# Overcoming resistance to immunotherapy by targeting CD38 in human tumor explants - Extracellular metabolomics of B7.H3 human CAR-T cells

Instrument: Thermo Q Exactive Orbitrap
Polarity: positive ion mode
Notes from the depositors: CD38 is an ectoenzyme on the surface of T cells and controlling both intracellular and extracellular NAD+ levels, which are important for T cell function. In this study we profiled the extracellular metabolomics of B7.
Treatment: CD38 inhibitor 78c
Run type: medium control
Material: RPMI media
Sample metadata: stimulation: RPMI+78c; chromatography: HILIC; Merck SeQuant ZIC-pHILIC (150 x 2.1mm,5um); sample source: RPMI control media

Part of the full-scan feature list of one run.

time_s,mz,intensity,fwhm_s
506,218.077,6.8e5,9
506,210.087,4.0e5,18
506,271.092,4.0e5,25
506,344.091,3.9e5,7
507,276.144,2.3e6,10
507,167.045,1.8e6,10
507,130.098,5.6e5,13
507,199.083,5.5e5,9
507,196.061,4.6e5,14
509,256.093,3.1e6,10
509,192.087,3.0e6,11
509,137.035,1.2e6,11
509,258.110,1.1e6,13
509,169.061,7.9e5,11
509,227.066,5.6e5,14
509,226.082,5.1e5,21
509,177.088,4.1e5,17
509,257.124,4.1e5,12
509,186.088,3.3e5,25
509,190.119,3.2e5,10
510,333.093,1.2e6,14
510,291.119,6.5e5,18
510,321.093,4.8e5,41
510,186.160,4.1e5,45
510,448.110,3.9e5,7
510,221.113,3.6e5,11
511,206.072,1.4e6,16
511,327.109,6.4e5,8
511,258.045,4.2e5,10
512,222.097,2.1e6,9
512,129.066,1.9e6,13
512,160.061,1.8e6,11
512,127.050,1.7e6,11
512,172.061,1.5e6,11
512,344.135,1.4e6,11
512,88.076,1.4e6,67
512,298.094,1.3e6,7
512,199.071,1.2e6,9
512,349.091,1.1e6,8
512,109.076,8.3e5,15
512,207.098,7.0e5,16
512,293.098,6.2e5,30
512,164.056,5.8e5,17
512,142.050,5.5e5,17
512,303.049,4.9e5,5
512,252.108,4.5e5,13
512,257.096,3.7e5,11
512,115.075,3.7e5,24
512,176.084,3.6e5,9
512,128.034,3.4e5,22
513,239.139,3.1e6,41
513,189.087,3.0e6,13
513,274.103,2.7e6,11
513,250.092,2.6e6,14
513,275.087,2.5e6,10
513,262.129,2.2e6,10
513,405.190,1.8e6,33
513,287.135,1.5e6,13
513,325.052,1.2e6,8
513,326.089,9.7e5,8
513,698.329,9.7e5,22
513,166.071,8.6e5,18
513,303.119,7.4e5,13
513,260.124,7.0e5,9
513,202.071,6.7e5,14
513,150.066,6.0e5,8
513,364.172,5.5e5,17
513,164.092,5.1e5,9
513,290.123,4.9e5,62
513,181.061,4.9e5,9
513,168.069,4.3e5,16
513,190.071,4.2e5,13
513,262.092,4.2e5,21
513,332.145,4.0e5,16
513,102.091,3.6e5,9
513,331.044,3.5e5,6
513,89.071,3.4e5,74
513,146.045,3.4e5,14
513,209.056,3.3e5,6
513,260.076,3.3e5,21
513,209.004,3.2e5,7
514,241.130,3.4e6,13
514,147.077,2.9e6,11
514,235.093,2.9e6,8
514,143.045,2.2e6,7
514,393.118,1.6e6,7
514,233.063,8.2e5,10
514,228.098,7.0e5,29
514,248.076,6.9e5,16
514,377.086,6.5e5,9
514,261.155,5.8e5,14
514,140.071,5.6e5,18
514,218.102,5.4e5,9
514,354.084,5.2e5,7
514,275.124,4.4e5,14
514,357.140,4.0e5,15
514,195.077,3.9e5,22
514,392.121,3.8e5,5
514,275.135,3.5e5,16
514,288.119,3.3e5,7
514,324.110,3.2e5,6
514,165.076,3.2e5,8
515,347.076,2.7e6,6
515,166.090,1.6e6,22
515,363.049,7.2e5,6
515,375.071,6.7e5,7
515,220.082,6.6e5,16
515,346.079,6.4e5,6
515,258.061,3.8e5,9
515,371.135,3.5e5,5
515,304.101,3.4e5,15
517,307.026,3.1e6,7
517,341.124,2.4e6,7
517,370.115,2.3e6,8
517,286.140,1.7e6,13
517,372.131,1.5e6,7
517,307.066,1.5e6,14
517,495.078,1.1e6,6
517,388.162,1.0e6,8
517,246.108,9.9e5,14
517,470.168,9.2e5,6
517,306.030,9.1e5,7
517,305.098,8.6e5,13
517,382.151,8.6e5,7
517,183.087,8.4e5,9
517,216.087,7.0e5,9
517,494.079,6.7e5,5
517,323.000,6.6e5,8
517,548.200,6.4e5,8
517,446.094,5.9e5,6
517,112.039,5.5e5,10
517,289.055,5.0e5,16
517,302.098,4.9e5,15
517,432.131,4.3e5,5
517,190.144,3.9e5,10
517,276.071,3.8e5,15
517,261.072,3.7e5,9
517,198.076,3.6e5,9
518,156.029,3.1e6,17
518,201.087,2.1e6,26
518,407.076,2.0e6,8
518,490.121,1.8e6,7
518,390.106,1.6e6,8
518,204.087,1.6e6,10
518,215.066,9.8e5,9
518,165.055,9.5e5,10
518,186.076,9.2e5,44
518,167.082,7.4e5,30
518,369.119,6.4e5,7
518,341.059,6.4e5,8
518,202.071,6.0e5,8
518,235.030,5.4e5,11
518,278.087,5.0e5,20
518,110.024,4.5e5,15
518,231.050,3.7e5,5
518,380.048,3.2e5,10
519,301.074,2.4e6,10
519,173.056,2.1e6,16
519,191.066,1.6e6,22
519,368.136,9.3e5,11
519,489.124,9.1e5,7
519,246.061,6.5e5,10
519,574.196,6.2e5,8
519,346.124,5.5e5,17
519,406.079,4.3e5,7
519,573.199,4.2e5,6
520,248.113,6.6e5,8
520,315.088,6.4e5,13
520,147.040,5.5e5,8
520,142.086,4.7e5,22
521,351.158,1.7e6,11
521,263.087,1.2e6,15
521,333.099,7.5e5,8
521,273.108,4.5e5,18
521,227.055,4.4e5,10
521,255.067,4.1e5,8
522,191.103,1.1e6,11
522,299.135,9.8e5,15
523,388.151,8.4e5,11
523,105.113,5.9e5,5
523,238.092,4.7e5,18
523,140.034,4.0e5,11
523,452.045,3.4e5,11
523,412.143,3.3e5,7
525,109.029,5.3e5,11
525,397.045,3.3e5,8
526,102.055,2.8e6,5
526,200.165,2.1e6,13
526,393.050,1.6e6,21
526,237.108,8.8e5,14
526,181.090,7.9e5,18
526,97.029,6.9e5,11
526,181.038,5.5e5,11
526,236.076,3.9e5,13
526,234.149,3.4e5,7
527,74.060,3.3e6,5
527,144.102,2.5e6,14
527,658.066,8.0e5,16
527,218.066,4.5e5,8
528,318.129,3.3e6,11
